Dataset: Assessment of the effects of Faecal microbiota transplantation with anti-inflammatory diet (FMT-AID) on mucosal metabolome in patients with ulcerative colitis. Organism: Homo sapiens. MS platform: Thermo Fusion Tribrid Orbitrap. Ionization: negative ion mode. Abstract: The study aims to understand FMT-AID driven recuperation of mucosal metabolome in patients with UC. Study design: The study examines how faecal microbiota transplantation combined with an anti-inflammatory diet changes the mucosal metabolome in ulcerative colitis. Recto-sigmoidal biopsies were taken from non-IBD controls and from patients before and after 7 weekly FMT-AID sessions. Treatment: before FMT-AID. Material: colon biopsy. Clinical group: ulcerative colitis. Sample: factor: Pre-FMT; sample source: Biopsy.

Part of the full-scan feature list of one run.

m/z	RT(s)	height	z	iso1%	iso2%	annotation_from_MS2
763.1935	49	5.9e5	1	29	-
523.0588	49	5.0e5	-	-	-
384.0381	49	4.0e5	-	-	-
261.0201	49	3.6e5	-	-	-
322.0452	49	3.3e5	-	-	-
139.9975	49	3.1e5	-	-	-
237.9890	49	3.1e5	-	-	-
221.9845	49	3.1e5	-	-	-
318.0602	49	3.0e5	-	-	-
147.0299	53	2.0e6	1	5	-
209.0304	53	1.8e6	1	6	-	C6H9O8-
267.0727	53	1.5e6	1	9	-
162.8391	53	1.4e6	-	-	-
160.8421	53	1.3e6	-	-	-
164.8362	53	4.0e5	-	-	-
191.0199	55	3.6e6	1	6	1	C6H7O7-
308.0994	55	1.9e6	1	10	-	C11H18NO9-
129.0194	55	1.3e6	1	6	-	C5H5O4-
406.0766	55	5.8e5	-	-	-
378.9822	55	5.7e5	-	-	-
142.9751	55	5.1e5	-	-	-
216.9287	55	4.9e5	-	-	-
226.9967	57	9.9e6	1	6	33
307.0079	57	9.2e5	-	-	-	C6H12O12P-
333.0600	57	6.4e5	1	11	-	C9H18O11P-
401.0583	57	5.5e5	1	10	-
476.9593	57	4.5e5	1	10	-
314.9061	57	4.5e5	-	-	-
383.0477	57	4.0e5	-	-	-
116.0717	57	3.7e5	-	-	-
187.1089	57	2.9e5	-	-	-
194.9469	58	8.9e6	-	-	-
132.9465	58	4.2e6	-	-	-
292.9241	58	2.6e6	-	-	-
270.9866	58	1.5e6	1	5	3	C6H8O10P-
288.9974	58	1.3e6	1	6	-	C6H10O11P-
358.0036	58	1.0e6	-	-	-
387.0109	58	9.5e5	1	7	-	C7H17O14P2-
451.0506	58	9.4e5	1	12	-	C12H20O16P-
173.0093	58	7.5e5	1	7	-	C6H5O6-
253.0505	58	7.1e5	1	7	-
241.0124	58	6.0e5	-	-	-
142.9986	58	5.3e5	-	-	-
175.0249	60	7.6e6	1	7	1	C6H7O6-
469.0611	60	6.4e5	1	11	-	C12H22O17P-
435.0556	60	4.2e5	-	-	-
273.0023	60	4.1e5	-	-	-
96.9707	60	3.1e5	-	-	-	H2O4P-
519.0534	62	4.7e6	1	13	3
275.0891	62	3.9e6	1	10	-	C10H15N2O7-
454.9774	62	2.8e6	1	6	3
317.0329	62	2.9e5	-	-	-
259.0229	64	3.2e7	1	7	2
357.0001	64	1.5e7	-	-	-	C6H15O13P2-
96.9695	64	1.3e7	-	-	-	H2O4P-
176.9360	64	5.0e6	-	-	-
289.0336	64	2.2e6	-	-	-	C7H14O10P-
373.0663	64	1.2e6	1	9	-	C10H18N2O11P-
535.1196	64	6.8e5	1	19	-
617.0308	64	5.3e5	1	13	7
245.0436	64	4.9e5	-	-	-	C6H14O8P-
549.0642	64	4.7e5	1	16	-
259.8084	64	4.6e5	-	-	-
257.8118	64	4.5e5	-	-	-
398.0268	64	3.8e5	-	-	-
333.0280	64	3.4e5	-	-	-
412.8833	64	2.8e5	-	-	-
78.9589	65	2.1e6	-	-	-
275.0223	65	1.8e6	1	7	-
134.9432	65	1.4e6	-	-	-
115.0037	65	1.3e6	1	3	-
393.0450	65	1.1e6	1	10	6	C10H18O14P-
326.9895	65	6.8e5	1	6	-	C5H13O12P2-
266.9682	65	6.3e5	-	-	-	C3H9O10P2-
230.9914	65	5.8e5	-	-	-
274.0259	65	4.1e5	-	-	-
351.0386	65	3.5e5	-	-	-
359.0044	65	3.5e5	-	-	-
133.0142	67	1.8e7	1	5	1
134.8946	67	9.4e6	-	-	-
153.8686	67	2.8e6	-	-	-
489.0428	67	4.2e5	1	14	-
154.8688	67	3.2e5	-	-	-
111.0200	69	3.8e6	1	5	-
155.8657	69	1.9e6	-	-	-
132.9466	71	4.3e6	-	-	-
322.0453	71	3.8e6	1	8	1
420.0225	71	2.0e6	1	9	2	C9H16N3O12P2-
582.0758	71	6.1e5	1	17	-
356.9936	71	4.0e5	1	8	-
133.0142	73	1.2e7	-	-	-
80.9747	73	2.2e6	-	-	-
168.9908	73	6.6e5	-	-	-
429.0214	73	4.7e5	-	-	-
178.9517	73	4.0e5	-	-	-
341.0052	73	3.9e5	-	-	-
148.0438	73	3.8e5	-	-	-
96.9695	74	1.1e7	-	-	-	H2O4P-
187.0420	74	3.6e6	1	7	-
231.0320	74	1.8e6	1	7	-
